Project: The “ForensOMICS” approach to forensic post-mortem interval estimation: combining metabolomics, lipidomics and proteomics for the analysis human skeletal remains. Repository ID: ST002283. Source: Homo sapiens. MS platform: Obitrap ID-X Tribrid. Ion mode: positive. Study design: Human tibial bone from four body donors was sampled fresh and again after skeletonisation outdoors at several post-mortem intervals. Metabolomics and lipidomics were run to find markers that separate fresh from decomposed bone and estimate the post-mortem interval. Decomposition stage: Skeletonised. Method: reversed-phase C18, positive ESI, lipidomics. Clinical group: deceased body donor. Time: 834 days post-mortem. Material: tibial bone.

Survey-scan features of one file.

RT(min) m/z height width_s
1.66 467.2252 5.4e5 7
1.66 439.2309 5.1e5 7
1.66 718.3521 4.9e5 4
1.66 632.3033 4.8e5 3
1.66 610.3194 4.8e5 4
1.66 588.3127 4.7e5 8
1.66 452.2142 4.7e5 6
1.66 606.3246 4.7e5 4
1.66 565.3087 4.5e5 5
1.66 469.2776 4.5e5 7
1.66 408.2246 4.4e5 8
1.66 520.2885 4.4e5 7
1.66 706.3898 4.4e5 4
1.66 781.4214 4.3e5 5
1.66 679.3755 4.3e5 10
1.66 536.2837 4.2e5 7
1.66 535.2510 4.2e5 5
1.66 643.3215 4.1e5 3
1.66 564.3142 3.9e5 4
1.66 633.3365 3.9e5 4
1.66 654.3260 3.8e5 5
1.66 451.2307 3.8e5 5
1.66 394.2096 3.7e5 10
1.66 618.3251 3.6e5 6
1.66 578.3294 3.6e5 6
1.66 678.3931 3.5e5 3
1.66 641.3615 3.5e5 6
1.66 574.2612 3.4e5 3
1.67 367.1982 9.6e5 7
1.67 657.3348 8.0e5 2
1.67 454.2301 7.5e5 8
1.67 667.3432 6.5e5 7
1.67 453.2465 6.4e5 5
1.67 376.1965 6.3e5 4
1.67 455.2622 6.3e5 7
1.67 526.2994 6.2e5 7
1.67 392.1920 6.1e5 5
1.67 466.2294 5.8e5 6
1.67 404.1914 5.7e5 5
1.67 422.2033 5.5e5 7
1.67 493.2774 5.4e5 8
1.67 590.2922 4.9e5 6
1.67 505.2393 4.2e5 6
1.67 551.2822 3.9e5 3
1.67 491.2615 3.8e5 6
1.67 476.2123 3.6e5 5
1.67 442.2298 3.2e5 7
1.67 742.3513 3.1e5 6
1.68 511.2880 9.3e5 7
1.68 580.3096 7.8e5 7
1.68 505.2762 5.9e5 6
1.68 418.2072 5.8e5 5
1.68 477.2448 5.0e5 4
1.68 479.2617 4.5e5 6
1.68 689.3607 3.8e5 7
1.68 674.3615 3.5e5 7
1.68 546.2663 3.2e5 8
1.68 543.2563 3.1e5 8
1.68 453.2108 2.6e5 7
1.69 368.1936 5.5e5 7
1.69 369.1777 5.1e5 4
1.69 639.3507 4.9e5 4
1.69 380.1932 4.7e5 7
1.69 556.3095 4.6e5 3
1.69 549.2662 4.5e5 6
1.69 590.3299 4.4e5 2
1.69 653.3626 4.2e5 5
1.69 475.2292 3.7e5 5
1.69 566.3292 3.5e5 4
1.69 478.2280 3.5e5 5
1.69 576.2760 3.4e5 4
1.69 434.2017 1.1e6 5
1.69 377.1808 1.1e6 5
1.69 395.1928 1.0e6 6
1.69 608.3401 1.0e6 7
1.69 475.2650 9.5e5 4
1.69 446.2019 8.8e5 6
1.69 426.2355 8.4e5 7
1.69 667.4141 8.3e5 6
1.69 363.1649 8.1e5 4
1.69 495.2932 8.0e5 5
1.69 523.2876 8.0e5 6
1.69 453.2826 7.9e5 8
1.69 665.3638 7.8e5 7
1.69 420.1863 7.2e5 4
1.69 460.2179 7.1e5 6
1.69 517.2751 6.9e5 5
1.69 673.3302 6.9e5 7
1.69 509.2722 6.7e5 7
1.69 462.2335 6.6e5 7
1.69 630.3229 6.3e5 7
1.69 414.2351 6.3e5 3
1.69 448.2179 6.2e5 8
1.69 481.2778 5.9e5 8
1.69 560.2814 5.7e5 5
1.69 375.1651 5.6e5 6
1.69 545.2702 5.6e5 5
1.69 420.2231 5.4e5 6
1.69 574.2966 5.3e5 4
1.69 525.3034 5.1e5 8
